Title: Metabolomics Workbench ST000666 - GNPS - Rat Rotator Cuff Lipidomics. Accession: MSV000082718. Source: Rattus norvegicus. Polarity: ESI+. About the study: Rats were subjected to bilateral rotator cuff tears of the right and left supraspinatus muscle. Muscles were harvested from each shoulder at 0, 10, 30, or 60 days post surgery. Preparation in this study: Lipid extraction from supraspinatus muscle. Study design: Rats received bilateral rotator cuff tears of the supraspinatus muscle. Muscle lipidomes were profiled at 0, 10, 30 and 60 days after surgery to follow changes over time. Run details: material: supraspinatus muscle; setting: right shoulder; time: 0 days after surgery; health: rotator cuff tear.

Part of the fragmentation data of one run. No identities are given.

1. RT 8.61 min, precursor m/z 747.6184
mz,intensity
59.0628,4
184.0729,5
289.2540,2
337.2803,2
383.3174,8
395.3576,3
405.3006,10
407.3131,26
409.3309,22
433.3321,2
577.5062,2
601.5178,35
606.5403,2
619.5681,2
629.5497,6
657.5804,23
675.6010,3
689.5719,10
692.6260,10
704.3809,2
706.5176,7
706.5993,100
706.6823,50
747.6078,37

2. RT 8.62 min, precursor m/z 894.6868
mz,intensity
184.0732,10
264.2686,3
292.3002,1
646.6536,1
655.6193,2
658.6466,12
660.6646,2
676.6592,3
779.6144,5
834.3664,3
838.7066,63
894.6916,100

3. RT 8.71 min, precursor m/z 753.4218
mz,intensity
264.2692,3
340.0042,3
362.2741,4
369.3499,3
379.3948,8
575.4983,5
616.1786,8
618.6021,3
618.6249,6
632.6301,4
633.5854,3
644.6336,16
649.0287,3
650.6464,18
655.5632,4
658.6421,3
668.5717,4
668.6555,38
676.4419,3
676.5822,7
676.6372,5
676.6729,13
690.4632,5
690.5019,3
690.5558,7
690.6379,100
694.5106,3
753.4280,100

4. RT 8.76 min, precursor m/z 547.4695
mz,intensity
57.0744,1
109.1038,1
175.1499,1
193.0123,1
195.0335,1
210.1826,1
211.2071,1
232.9865,1
245.2309,1
250.9940,2
263.2395,1
268.9996,3
287.0132,1
305.1386,9
310.9892,1
323.1547,1
324.9081,2
342.9170,3
360.9228,1
426.9829,1
427.0127,10
445.0205,18
487.0331,11
529.4918,1
530.3903,1
547.4709,100

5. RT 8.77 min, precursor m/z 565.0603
mz,intensity
195.0355,24
268.9491,3
310.9956,5
329.0070,12
353.0424,3
371.0542,100
547.4709,9

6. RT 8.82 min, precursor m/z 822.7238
mz,intensity
197.0808,20
264.2691,4
695.5389,4
709.5550,6
727.5626,100
822.7183,33

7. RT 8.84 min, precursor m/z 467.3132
mz,intensity
59.0661,3
109.1023,2
137.0557,4
159.1131,8
173.1302,3
189.1698,2
191.1832,2
197.0802,62
215.1790,8
217.2074,15
245.1225,9
449.3089,2
467.3171,100

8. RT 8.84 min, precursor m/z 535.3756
mz,intensity
147.1136,4
149.1290,12
154.0600,3
156.0919,4
159.1124,3
161.1342,10
163.1536,8
169.0839,4
173.1328,5
181.0816,6
187.1459,4
191.1769,5
197.0790,100
215.1816,4
217.1965,7
219.1055,3
231.0977,5
237.1114,7
255.2075,4
285.2559,7
414.9574,7
449.3074,4
467.2892,4
467.3179,51
467.3590,6
467.4508,9
473.9371,6
535.3733,57

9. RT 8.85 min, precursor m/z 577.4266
mz,intensity
177.1639,2
197.0806,13
467.3251,10
535.3813,12
535.4786,2
573.4907,100
577.4200,16

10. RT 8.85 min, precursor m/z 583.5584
mz,intensity
195.0394,6
197.0798,20
229.1889,3
237.1149,4
313.2749,24
341.3000,2
371.0463,2
375.2362,2
399.2539,3
435.2810,2
441.3003,2
449.3104,3
467.3123,9
535.3723,17
535.5649,6
545.3904,2
565.5519,26
573.4284,4
573.4849,100
573.5345,5
577.4117,21
577.4562,2
577.5180,31
577.5803,6
583.5573,15

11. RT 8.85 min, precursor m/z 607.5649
mz,intensity
57.0735,1
195.0349,2
197.0791,3
267.2719,1
313.2730,9
371.0387,2
389.0701,1
449.3223,1
467.3044,1
535.3784,3
565.5566,13
573.4240,1
573.4879,33
577.4205,7
577.4535,2
577.5123,8
577.5947,1
583.3392,1
583.5690,2
605.6601,1
607.5644,100

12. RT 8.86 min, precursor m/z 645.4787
mz,intensity
197.0795,3
337.2731,8
341.3071,16
369.3386,4
565.5513,3
573.4743,3
573.5033,3
607.5638,80
623.5031,100
642.6080,4
